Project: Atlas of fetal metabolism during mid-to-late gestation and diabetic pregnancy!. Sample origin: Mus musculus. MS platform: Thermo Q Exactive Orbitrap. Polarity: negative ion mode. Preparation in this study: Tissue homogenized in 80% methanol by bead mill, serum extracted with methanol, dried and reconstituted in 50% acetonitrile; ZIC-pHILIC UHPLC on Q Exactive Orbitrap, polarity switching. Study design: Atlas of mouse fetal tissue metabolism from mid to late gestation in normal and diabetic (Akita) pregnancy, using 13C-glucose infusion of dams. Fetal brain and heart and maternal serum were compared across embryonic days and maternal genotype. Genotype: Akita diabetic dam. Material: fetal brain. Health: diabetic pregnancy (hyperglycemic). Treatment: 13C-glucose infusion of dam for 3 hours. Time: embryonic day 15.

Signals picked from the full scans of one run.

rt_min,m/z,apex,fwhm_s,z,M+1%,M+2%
4.22,481.190,3.1e4,33,-,-,-
4.22,201.049,3.1e4,32,-,-,-
4.22,217.033,2.9e4,29,-,-,-
4.22,110.023,2.8e4,247,-,-,-
4.22,192.065,2.4e4,22,-,-,-
4.22,305.034,2.3e4,26,-,-,-
4.22,330.128,2.1e4,26,-,-,-
4.22,278.068,1.9e4,23,-,-,-
4.28,288.984,2.2e5,33,-,-,-
4.28,223.037,1.0e5,29,-,-,-
4.28,279.037,7.6e4,29,-,-,-
4.28,413.164,5.9e4,29,-,-,-
4.28,377.139,4.9e4,140,-,-,-
4.28,192.996,4.6e4,32,-,-,-
4.28,324.072,3.6e4,20,-,-,-
4.28,379.098,2.7e4,17,-,-,-
4.28,272.017,2.7e4,124,-,-,-
4.28,243.085,2.5e4,64,-,-,-
4.28,190.058,2.4e4,29,-,-,-
4.28,281.034,2.4e4,20,-,-,-
4.28,149.054,2.0e4,17,-,-,-
4.33,115.001,1.0e5,17,-,-,-
4.33,174.039,7.0e4,61,-,-,-
4.33,181.015,5.0e4,20,-,-,-
4.33,188.059,3.9e4,23,-,-,-
4.33,197.003,3.2e4,17,-,-,-
4.33,211.006,3.0e4,33,-,-,-
4.33,162.021,2.6e4,26,-,-,-
4.39,226.081,2.1e5,29,1,11,-
4.39,88.999,1.3e5,13,-,-,-
4.39,298.021,1.3e5,26,-,-,-
4.39,157.011,1.0e5,26,-,-,-
4.39,79.955,9.3e4,48,-,-,-
4.39,346.116,5.9e4,23,-,-,-
4.39,374.154,5.9e4,20,-,-,-
4.39,130.039,4.4e4,10,-,-,-
4.39,130.095,3.6e4,26,-,-,-
4.39,166.059,3.4e4,20,-,-,-
4.39,182.979,3.0e4,45,-,-,-
4.39,304.050,2.8e4,13,-,-,-
4.39,142.085,2.5e4,54,-,-,-
4.39,99.006,2.5e4,61,-,-,-
4.39,461.149,2.4e4,13,-,-,-
4.39,361.148,2.1e4,137,-,-,-
4.39,336.896,2.0e4,124,-,-,-
4.39,175.059,1.6e4,20,-,-,-
4.45,218.065,1.5e5,39,-,-,-
4.45,372.102,1.2e5,16,-,-,-
4.45,184.071,1.1e5,32,-,-,-
4.45,130.068,1.1e5,17,-,-,-
4.45,130.100,9.1e4,23,-,-,-
4.45,325.965,7.6e4,20,-,-,-
4.45,182.953,6.9e4,13,-,-,-
4.45,398.085,6.1e4,17,-,-,-
4.45,363.087,5.6e4,26,-,-,-
4.45,197.020,5.1e4,26,-,-,-
4.45,301.998,3.9e4,38,-,-,-
4.45,256.057,3.7e4,42,-,-,-
4.45,169.015,3.7e4,19,-,-,-
4.45,130.074,3.4e4,32,-,-,-
4.45,140.081,2.2e4,26,-,-,-
4.45,269.246,2.0e4,70,-,-,-
4.45,386.179,2.0e4,60,-,-,-
4.45,228.203,1.8e4,26,-,-,-
4.45,197.956,1.2e4,35,-,-,-
4.50,207.075,1.5e5,29,1,13,-
4.50,370.090,8.8e4,23,-,-,-
4.50,173.982,6.9e4,32,-,-,-
4.50,154.032,6.6e4,32,-,-,-
4.50,193.070,5.4e4,32,-,-,-
4.50,196.071,5.2e4,32,-,-,-
4.50,132.089,4.9e4,38,-,-,-
4.50,342.011,3.1e4,20,-,-,-
4.50,264.072,3.0e4,13,-,-,-
4.50,239.063,2.6e4,23,-,-,-
4.50,207.042,2.1e4,23,-,-,-
4.50,232.922,2.0e4,32,-,-,-
4.50,231.096,2.0e4,32,-,-,-
4.50,401.084,1.9e4,25,-,-,-
4.50,214.068,1.8e4,20,-,-,-
4.50,205.089,1.7e4,22,-,-,-
4.56,130.102,1.3e5,35,-,-,-
4.56,236.978,1.2e5,19,-,-,-
4.56,308.071,9.5e4,19,-,-,-
4.56,150.015,5.9e4,32,-,-,-
4.56,309.074,4.2e4,32,-,-,-
4.56,128.049,3.0e4,35,-,-,-
4.56,184.988,2.9e4,57,-,-,-
4.56,152.984,2.4e4,32,-,-,-
4.56,220.007,2.2e4,13,-,-,-
4.56,304.101,2.2e4,42,-,-,-
4.56,267.081,1.9e4,12,-,-,-
4.56,250.143,1.5e4,89,-,-,-
4.61,281.097,2.0e5,22,1,8,-
4.61,235.951,1.4e5,22,-,-,-
4.61,220.091,1.2e5,29,-,-,-
4.61,273.074,1.0e5,25,-,-,-
4.61,130.090,8.3e4,38,-,-,-
4.61,236.003,7.2e4,38,-,-,-
4.61,300.118,4.7e4,25,-,-,-
4.61,131.082,3.9e4,41,-,-,-
4.61,322.112,3.6e4,25,-,-,-
4.61,373.089,3.4e4,19,-,-,-
4.61,130.065,3.1e4,25,-,-,-
4.61,130.105,3.0e4,28,-,-,-
4.61,283.086,2.9e4,16,-,-,-
4.61,251.030,2.9e4,19,-,-,-
4.61,286.089,2.3e4,32,-,-,-
4.61,101.979,2.1e4,13,-,-,-
4.61,99.043,1.5e4,53,-,-,-
4.66,264.107,1.2e5,35,-,-,-
4.66,130.080,8.5e4,32,-,-,-
4.66,182.937,8.5e4,70,-,-,-
4.66,270.100,7.2e4,35,-,-,-
4.66,182.953,7.0e4,34,-,-,-
4.66,130.089,6.0e4,42,-,-,-
4.66,213.011,5.8e4,22,-,-,-
4.66,411.124,5.1e4,35,-,-,-
4.66,152.007,4.1e4,25,-,-,-
4.66,281.060,4.0e4,19,-,-,-
4.66,444.195,3.6e4,32,-,-,-
4.66,136.005,3.1e4,28,-,-,-
4.66,386.117,2.6e4,35,-,-,-
4.66,130.012,2.2e4,22,-,-,-
4.66,142.994,2.2e4,35,-,-,-
4.66,200.001,1.4e4,62,-,-,-
4.71,310.094,1.7e5,35,1,21,-
4.71,160.096,1.7e5,35,-,-,-
4.71,158.116,1.4e5,35,1,10,-
4.71,250.066,1.2e5,22,-,-,-
4.71,130.070,1.2e5,22,-,-,-
4.71,144.973,6.3e4,79,-,-,-
4.71,182.973,3.3e4,120,-,-,-
4.71,130.092,3.2e4,35,-,-,-
4.71,339.120,3.1e4,35,-,-,-
4.71,201.111,2.7e4,45,-,-,-
4.71,241.106,2.1e4,35,-,-,-
4.71,160.947,1.8e4,86,-,-,-
4.71,447.206,1.8e4,22,-,-,-
4.71,246.107,1.7e4,19,-,-,-
4.71,131.043,1.6e4,25,-,-,-
4.76,155.008,2.5e5,31,1,15,-
4.76,202.106,1.7e5,41,-,-,-
4.76,130.081,6.3e4,16,-,-,-
4.76,348.088,4.9e4,35,-,-,-
4.76,184.096,3.4e4,31,-,-,-
4.76,341.117,3.0e4,25,-,-,-
4.76,220.117,2.9e4,35,-,-,-
4.76,280.084,2.8e4,35,-,-,-
4.76,179.065,2.5e4,25,-,-,-
4.76,418.180,2.3e4,53,-,-,-
4.76,185.091,2.1e4,28,-,-,-
4.76,130.093,2.1e4,28,-,-,-
4.76,215.101,1.8e4,28,-,-,-
4.76,114.934,1.5e4,60,-,-,-
4.82,195.042,2.3e5,25,1,7,-
4.82,253.048,8.4e4,28,-,-,-
4.82,209.039,6.6e4,22,-,-,-
4.82,146.049,4.0e4,22,-,-,-
4.82,233.019,3.7e4,19,-,-,-
4.82,311.071,3.5e4,28,-,-,-
4.82,127.049,3.3e4,25,-,-,-
4.82,148.037,2.7e4,16,-,-,-
4.82,189.086,2.4e4,25,-,-,-
4.82,229.006,2.0e4,16,-,-,-
4.82,131.008,2.0e4,22,-,-,-
4.82,209.052,1.4e4,13,-,-,-
4.87,150.037,1.4e5,25,-,-,-
4.87,146.063,6.8e4,16,-,-,-
4.87,188.034,6.7e4,22,-,-,-
4.87,139.013,6.5e4,28,-,-,-
4.87,390.112,6.4e4,19,-,-,-
4.87,322.006,6.1e4,22,-,-,-
4.87,231.021,6.0e4,22,-,-,-
4.87,296.071,4.5e4,22,-,-,-
4.87,100.038,3.9e4,28,-,-,-
4.87,82.028,3.7e4,28,-,-,-
4.87,392.110,3.6e4,16,-,-,-
4.87,283.131,3.3e4,28,-,-,-
4.87,148.062,3.3e4,19,-,-,-
4.87,232.024,3.0e4,16,-,-,-
4.87,319.074,3.0e4,12,-,-,-
4.87,148.036,2.9e4,16,-,-,-
4.87,244.030,2.6e4,19,-,-,-
4.87,317.098,2.4e4,19,-,-,-
4.87,153.028,2.1e4,28,-,-,-
4.87,388.097,1.9e4,19,-,-,-
4.87,198.052,1.8e4,12,-,-,-
4.87,134.080,1.8e4,22,-,-,-
4.87,210.042,1.8e4,22,-,-,-
4.87,230.065,1.7e4,31,-,-,-
4.87,388.133,1.4e4,16,-,-,-
4.87,169.085,1.3e4,50,-,-,-
4.87,177.038,1.2e4,25,-,-,-
4.92,182.011,2.4e5,25,-,-,-
4.92,278.122,1.8e5,31,1,16,-
4.92,293.097,6.6e4,22,-,-,-
4.92,168.026,5.1e4,25,-,-,-
4.92,104.033,5.0e4,25,-,-,-
4.92,266.061,3.9e4,25,-,-,-
